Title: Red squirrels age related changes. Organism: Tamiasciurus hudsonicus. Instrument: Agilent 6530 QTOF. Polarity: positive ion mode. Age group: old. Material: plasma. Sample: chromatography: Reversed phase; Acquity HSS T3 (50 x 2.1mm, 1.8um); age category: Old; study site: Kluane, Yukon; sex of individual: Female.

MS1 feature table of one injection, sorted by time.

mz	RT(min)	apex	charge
608.996	25.35	2.6e3	-
145.954	25.36	1.7e4	1
728.559	25.36	1.6e4	1
99.969	25.36	1.4e4	-
770.593	25.36	1.3e4	-
159.983	25.36	5.3e3	1
169.984	25.36	5.0e3	-
892.549	25.36	3.1e3	1
133.930	25.36	2.9e3	-
185.988	25.36	2.8e3	-
824.611	25.37	9.4e3	1
750.542	25.37	7.1e3	1
407.759	25.37	6.5e3	2
785.591	25.37	3.9e3	-
603.299	25.37	3.4e3	1
392.780	25.39	1.1e4	2
401.768	25.39	4.2e3	2
802.089	25.39	2.9e3	-
801.607	25.39	6.8e3	-
799.081	25.39	4.6e3	-
848.608	25.39	4.4e3	1
807.579	25.39	3.7e3	-
402.766	25.39	2.6e3	-
399.296	25.40	7.8e3	-
811.079	25.40	2.8e3	-
896.566	25.40	2.8e3	1
434.772	25.41	5.9e3	2
841.075	25.41	4.6e3	1
433.772	25.41	3.6e3	-
833.086	25.41	3.5e3	-
447.782	25.42	3.0e3	-
435.773	25.42	2.8e3	2
831.586	25.43	1.0e4	2
363.183	25.43	6.0e3	-
805.097	25.43	4.4e3	2
435.768	25.43	3.0e3	2
762.635	25.44	3.6e3	-
843.587	25.45	8.1e3	2
507.363	25.45	3.9e3	1
437.785	25.46	1.4e4	2
704.559	25.46	5.3e3	1
847.095	25.46	3.9e3	-
852.575	25.46	3.5e3	2
823.079	25.46	2.7e3	-
447.282	25.47	4.0e3	-
446.772	25.47	2.9e3	-
855.581	25.47	2.7e3	2
840.601	25.48	3.8e3	-
416.779	25.48	3.5e3	2
617.514	25.49	2.9e3	1
639.496	25.51	1.2e4	1
802.059	25.51	4.8e3	1
395.756	25.52	9.8e3	2
663.454	25.53	1.6e4	1
846.597	25.53	1.6e4	1
736.543	25.53	5.9e3	1
431.784	25.53	2.9e3	2
806.578	25.54	3.7e3	-
708.512	25.54	3.2e3	1
842.602	25.54	9.4e3	1
400.778	25.54	8.5e3	2
827.610	25.54	2.8e3	-
409.765	25.54	2.7e3	2
792.585	25.55	1.2e4	1
408.764	25.57	4.8e3	2
783.571	25.59	3.9e3	-
155.003	25.59	2.9e3	-
383.756	25.59	1.2e4	2
116.986	25.59	5.5e3	-
520.375	25.59	2.8e3	1
419.785	25.60	1.1e4	2
774.611	25.60	9.6e3	-
633.311	25.60	3.8e3	1
133.930	25.60	2.7e3	-
258.605	25.60	2.6e3	-
862.629	25.61	1.0e4	1
405.787	25.61	4.4e3	1
126.986	25.61	3.6e3	-
110.009	25.61	2.8e3	-
186.981	25.62	1.4e4	1
844.614	25.62	6.4e3	1
884.607	25.62	5.1e3	-
167.010	25.62	4.7e3	-
138.972	25.62	3.5e3	-
412.783	25.62	2.8e3	2
140.995	25.63	1.2e4	-
174.958	25.63	4.9e3	-
861.614	25.63	4.5e3	-
885.594	25.63	3.2e3	-
113.975	25.63	3.1e3	-
589.481	25.63	2.7e3	-
176.953	25.63	2.7e3	-
414.778	25.63	2.6e3	-
835.084	25.64	3.8e3	-
892.547	25.64	2.9e3	1
127.957	25.64	8.8e3	-
173.961	25.64	7.1e3	-
760.598	25.64	4.8e3	-
826.598	25.64	4.1e3	1
101.965	25.65	5.9e3	-
827.088	25.65	2.7e3	2
880.563	25.65	2.7e3	1
417.787	25.66	1.5e4	2
426.777	25.66	8.5e3	2
605.314	25.66	6.3e3	1
182.972	25.66	5.1e3	-
427.774	25.66	4.7e3	2
820.086	25.67	3.2e3	-
815.098	25.67	2.9e3	-
821.083	25.68	2.9e3	1
396.764	25.69	9.0e3	2
812.086	25.69	7.0e3	-
872.570	25.69	3.0e3	-
435.782	25.69	2.6e3	-
421.774	25.69	3.8e3	2
506.361	25.70	1.4e4	-
807.596	25.71	1.5e4	2
339.183	25.71	6.9e3	1
791.066	25.71	6.4e3	-
816.578	25.72	6.3e3	2
809.086	25.72	4.9e3	-
818.074	25.74	3.2e3	-
800.094	25.76	6.7e3	-
406.289	25.76	4.4e3	2
415.776	25.76	3.1e3	2
801.608	25.77	2.6e3	-
414.784	25.78	7.4e3	2
787.058	25.78	2.7e3	-
405.788	25.79	7.6e3	1
341.180	25.79	2.9e3	1
779.068	25.79	8.1e3	1
768.550	25.79	7.4e3	1
392.758	25.79	3.1e3	-
393.751	25.79	3.1e3	2
805.675	25.79	2.9e3	-
788.057	25.79	2.7e3	-
384.764	25.80	1.6e4	2
929.543	25.80	2.9e3	-
786.605	25.82	1.3e4	1
864.641	25.82	3.0e3	-
819.108	25.83	3.6e3	1
435.292	25.83	3.5e3	-
425.311	25.84	9.3e3	2
434.294	25.84	3.4e3	2
822.630	25.84	1.2e4	1
761.644	25.84	5.9e3	1
689.518	25.85	4.0e3	1
906.586	25.85	2.8e3	1
870.564	25.85	2.8e3	-
844.613	25.86	5.8e3	1
878.581	25.86	3.3e3	-
890.543	25.86	3.0e3	-
809.594	25.87	5.9e3	-
780.584	25.88	1.6e4	1
802.584	25.88	8.8e3	1
868.561	25.88	5.4e3	1
842.601	25.89	9.3e3	1
798.632	25.90	1.0e4	1
831.690	25.90	7.3e3	-
761.625	25.90	4.8e3	-
760.612	25.91	8.4e3	-
826.628	25.91	7.3e3	1
783.605	25.91	4.4e3	-
853.668	25.91	4.2e3	-
159.000	25.92	2.6e3	-
778.573	25.93	1.7e4	1
800.571	25.93	8.9e3	1
645.308	25.93	3.4e3	1
408.767	25.93	2.7e3	2
774.651	25.94	1.5e4	1
848.618	25.94	6.2e3	1
818.621	25.94	5.1e3	-
872.598	25.94	3.3e3	-
406.300	25.94	5.0e3	2
776.575	25.94	4.0e3	-
806.569	25.94	2.6e3	-
575.503	25.95	5.3e3	1
610.541	25.95	4.0e3	1
718.574	25.95	3.2e3	1
824.100	25.95	2.6e3	-
834.607	25.97	5.4e3	-
139.982	25.98	2.7e3	-
435.785	25.99	3.4e3	-
906.555	25.99	2.8e3	-
834.101	25.99	3.9e3	1
955.555	25.99	3.5e3	1
837.109	26.00	1.0e4	-
833.612	26.00	5.5e3	-
898.581	26.00	3.5e3	1
916.556	26.00	3.2e3	1
365.200	26.00	3.1e3	1
619.294	26.01	1.2e4	1
894.573	26.01	9.6e3	1
864.636	26.02	2.6e3	-
888.569	26.02	2.6e3	-
776.608	26.03	5.1e3	1
904.596	26.03	4.8e3	1
746.603	26.03	3.2e3	-
990.546	26.03	3.1e3	1
909.542	26.03	2.7e3	-
